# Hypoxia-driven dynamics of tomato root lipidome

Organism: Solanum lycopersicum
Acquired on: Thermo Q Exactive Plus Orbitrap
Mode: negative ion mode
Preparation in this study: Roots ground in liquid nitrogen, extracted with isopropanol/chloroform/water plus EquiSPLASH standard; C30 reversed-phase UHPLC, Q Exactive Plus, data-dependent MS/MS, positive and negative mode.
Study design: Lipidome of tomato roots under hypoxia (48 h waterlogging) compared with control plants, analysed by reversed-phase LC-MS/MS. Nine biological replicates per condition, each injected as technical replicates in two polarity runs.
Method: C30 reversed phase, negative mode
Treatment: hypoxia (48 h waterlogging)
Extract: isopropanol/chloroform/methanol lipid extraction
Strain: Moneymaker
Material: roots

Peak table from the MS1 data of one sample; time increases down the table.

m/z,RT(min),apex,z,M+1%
100.9246,12.90,2.3e5,-,-
160.9174,12.90,1.2e5,-,-
112.9876,12.90,9.4e4,-,-
139.0026,12.90,9.4e4,-,-
158.9815,12.90,8.1e4,-,-
146.9265,12.90,6.4e4,-,-
101.9400,12.90,5.9e4,-,-
113.0232,12.92,2.0e5,-,-
341.8576,12.92,8.3e4,-,-
226.9783,12.92,7.6e4,-,-
429.3585,12.92,5.0e4,-,-
112.9896,12.92,4.9e4,-,-
657.4506,12.92,4.9e4,-,-
643.1790,12.95,9.2e4,1,63
342.8551,12.95,8.7e4,-,-
158.9676,12.95,6.1e4,-,-
115.9152,12.95,5.5e4,-,-
159.0388,12.95,5.4e4,-,-
340.8598,12.95,4.9e4,-,-
212.9104,12.97,4.3e5,-,-
258.9009,12.97,3.8e5,-,-
200.8583,12.97,1.7e5,-,-
259.9009,12.97,7.2e4,-,-
213.9104,12.97,5.9e4,-,-
336.8557,12.97,5.0e4,-,-
313.0787,13.00,1.8e5,-,-
136.8905,13.00,1.5e5,-,-
239.0595,13.00,1.3e5,-,-
165.0399,13.00,1.1e5,-,-
112.9977,13.00,5.4e4,-,-
135.8936,13.00,5.0e4,-,-
830.5701,13.08,1.1e5,1,20
772.5150,13.08,8.5e4,-,-
887.4386,13.08,8.4e4,1,74
561.5234,13.10,1.2e5,1,32
838.4341,13.10,7.4e4,-,-
577.4473,13.10,5.7e4,1,42
886.4390,13.13,6.1e4,-,-
760.5580,13.15,1.5e5,1,47
831.5307,13.15,1.3e5,1,48
737.8470,13.15,5.0e4,-,-
845.4285,13.17,1.1e5,1,63
839.4358,13.18,5.1e4,-,-
852.5755,13.20,8.3e4,1,53
598.5058,13.23,3.3e5,1,36
113.9249,13.23,3.2e5,-,-
767.5313,13.23,1.1e5,-,-
595.4220,13.26,5.4e5,1,36
666.4933,13.26,1.3e5,1,40
384.2630,13.26,7.3e4,-,-
565.3201,13.26,7.0e4,1,48
781.6326,13.26,5.2e4,-,-
843.5303,13.26,5.1e4,1,52
771.5189,13.28,1.4e5,-,-
519.3304,13.28,1.3e5,1,30
752.5362,13.28,7.6e4,-,-
756.5191,13.31,5.5e5,1,44
664.4778,13.31,1.1e5,1,37
181.0863,13.31,6.8e4,-,-
596.4900,13.34,1.6e5,1,30
710.4666,13.34,1.3e5,1,69
113.0230,13.37,1.9e5,-,-
559.4369,13.37,6.9e4,1,45
688.4927,13.37,6.6e4,1,39
768.5180,13.37,6.4e4,1,70
113.9249,13.42,3.7e5,-,-
707.4875,13.42,1.8e5,1,46
112.9801,13.42,1.4e5,-,-
835.5588,13.42,9.6e4,1,57
113.0234,13.44,2.1e5,-,-
112.9976,13.44,6.0e4,-,-
870.5419,13.44,5.8e4,1,56
859.5347,13.47,4.1e5,1,47
756.5636,13.47,2.2e5,1,47
824.5476,13.47,8.2e4,1,40
973.6111,13.50,4.8e5,1,61
776.5453,13.50,2.6e5,1,49
173.9254,13.50,1.4e5,-,-
798.5293,13.52,1.9e5,1,53
217.8535,13.52,8.9e4,-,-
164.8946,13.52,7.2e4,-,-
680.4879,13.52,6.8e4,1,54
340.8597,13.52,5.1e4,-,-
144.9163,13.52,5.0e4,-,-
130.9278,13.55,2.1e5,-,-
112.9810,13.55,1.9e5,-,-
112.9804,13.55,1.9e5,-,-
158.9899,13.55,5.8e4,-,-
146.9302,13.55,5.0e4,-,-
100.9245,13.58,3.1e5,-,-
146.9222,13.58,2.9e5,-,-
683.4661,13.58,1.9e5,1,38
484.2501,13.58,6.9e4,-,-
737.5475,13.58,6.0e4,-,-
709.4823,13.58,5.6e4,-,-
873.5494,13.58,5.4e4,1,53
772.5138,13.61,4.7e5,1,42
739.5409,13.61,2.7e5,-,-
112.9449,13.61,1.8e5,-,-
127.0388,13.61,1.2e5,-,-
